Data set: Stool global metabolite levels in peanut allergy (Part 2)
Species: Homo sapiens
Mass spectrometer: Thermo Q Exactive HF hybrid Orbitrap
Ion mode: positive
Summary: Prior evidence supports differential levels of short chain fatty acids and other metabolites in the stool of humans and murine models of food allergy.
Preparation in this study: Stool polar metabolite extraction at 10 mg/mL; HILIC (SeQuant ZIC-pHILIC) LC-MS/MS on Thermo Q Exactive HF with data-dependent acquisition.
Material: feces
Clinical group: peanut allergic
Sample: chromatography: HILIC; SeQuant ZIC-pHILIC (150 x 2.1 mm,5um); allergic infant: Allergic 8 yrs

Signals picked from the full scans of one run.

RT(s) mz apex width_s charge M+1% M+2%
174 299.2590 3.8e5 18 1 16 -
174 101.0603 3.0e5 13 - - -
174 318.3012 2.8e5 15 1 14 -
174 311.2211 2.0e5 27 - - -
174 353.2700 1.8e5 18 - - -
174 353.2673 1.7e5 19 - - -
174 312.2531 1.7e5 13 - - -
174 328.3223 1.7e5 14 - - -
174 271.2270 1.7e5 11 - - -
174 288.2525 1.5e5 16 - - -
174 324.2913 1.2e5 17 - - -
176 321.2425 6.4e5 11 1 18 -
176 300.2902 5.3e5 12 1 11 -
176 281.2479 5.0e5 14 1 14 -
176 276.2174 4.9e5 11 - - -
176 272.2008 4.8e5 16 1 17 -
176 328.2493 3.4e5 12 1 17 -
176 293.2112 3.3e5 19 1 18 -
176 267.1227 2.5e5 16 - - -
176 289.2526 2.4e5 14 1 21 -
176 367.2831 2.1e5 11 1 20 -
176 271.2418 2.1e5 12 1 23 -
176 283.2637 2.1e5 15 1 19 -
176 305.2119 1.9e5 14 - - -
176 129.0550 1.8e5 14 - - -
176 260.1931 1.7e5 12 - - -
176 283.2819 1.5e5 12 - - -
176 288.2544 1.4e5 17 - - -
176 147.0657 1.4e5 14 - - -
176 286.2387 1.3e5 17 - - -
176 317.2869 1.3e5 15 - - -
176 284.2961 1.2e5 16 - - -
176 316.1379 1.2e5 16 - - -
176 326.3065 1.2e5 16 - - -
176 111.0446 1.2e5 11 - - -
176 243.6841 1.1e5 12 - - -
176 394.2874 1.1e5 14 - - -
177 205.1955 5.5e5 12 1 9 -
177 272.2018 4.6e5 16 1 18 -
177 190.0503 3.0e5 14 - - -
177 328.2472 2.9e5 12 1 20 -
177 301.2151 2.6e5 22 1 26 -
177 367.2861 1.8e5 16 1 23 -
177 328.3199 1.7e5 14 - - -
177 304.2341 1.5e5 16 - - -
177 306.2074 1.4e5 17 - - -
177 316.1353 1.3e5 14 - - -
177 280.2631 1.2e5 19 - - -
177 286.2371 1.2e5 14 - - -
177 334.2950 1.2e5 14 - - -
177 354.2662 1.1e5 10 - - -
177 121.1016 1.1e5 25 - - -
177 95.0862 1.1e5 31 - - -
177 251.1638 1.1e5 8 - - -
177 324.2882 1.0e5 12 - - -
177 481.3559 1.0e5 9 - - -
177 251.2014 1.0e5 27 - - -
177 339.2546 9.8e4 31 - - -
179 331.2179 3.1e5 19 1 29 -
179 105.0705 2.5e5 15 - - -
179 305.2477 2.3e5 24 - - -
179 195.0657 2.2e5 11 - - -
179 307.2173 1.9e5 16 - - -
179 295.1913 1.4e5 12 - - -
179 322.2756 1.3e5 19 - - -
179 331.2658 1.2e5 17 - - -
179 498.3818 1.1e5 16 1 35 -
179 309.2046 1.0e5 19 - - -
181 243.1832 6.7e5 17 - - -
181 319.2270 5.0e5 23 1 17 -
181 210.1353 3.3e5 9 - - -
181 331.2156 3.0e5 19 1 30 -
181 317.2681 2.2e5 17 1 25 -
181 258.2059 1.8e5 12 - - -
181 317.2701 1.7e5 17 1 32 -
181 333.2814 1.3e5 14 - - -
181 121.0650 1.2e5 15 - - -
181 322.2726 1.2e5 15 - - -
181 327.0096 1.1e5 19 - - -
182 313.2376 5.4e5 16 1 13 -
182 388.1824 3.1e5 19 1 19 -
182 287.2373 2.7e5 16 - - -
182 267.1237 2.0e5 8 1 19 -
182 271.2433 1.6e5 7 - - -
182 326.2309 1.2e5 12 - - -
182 326.1585 1.2e5 14 - - -
182 354.2628 1.2e5 19 - - -
182 121.0655 1.1e5 17 - - -
182 189.1642 1.0e5 20 - - -
183 256.1695 3.1e5 14 - - -
183 316.2120 2.7e5 19 - - -
183 194.1404 2.4e5 11 - - -
183 347.2314 2.0e5 16 1 31 -
183 293.2120 2.0e5 24 - - -
183 309.1328 1.5e5 12 - - -
183 258.2075 1.3e5 20 - - -
183 326.2337 1.2e5 21 - - -
183 337.2023 9.8e4 23 - - -
185 206.0672 4.0e5 12 - - -
185 347.2344 2.0e5 17 1 31 -
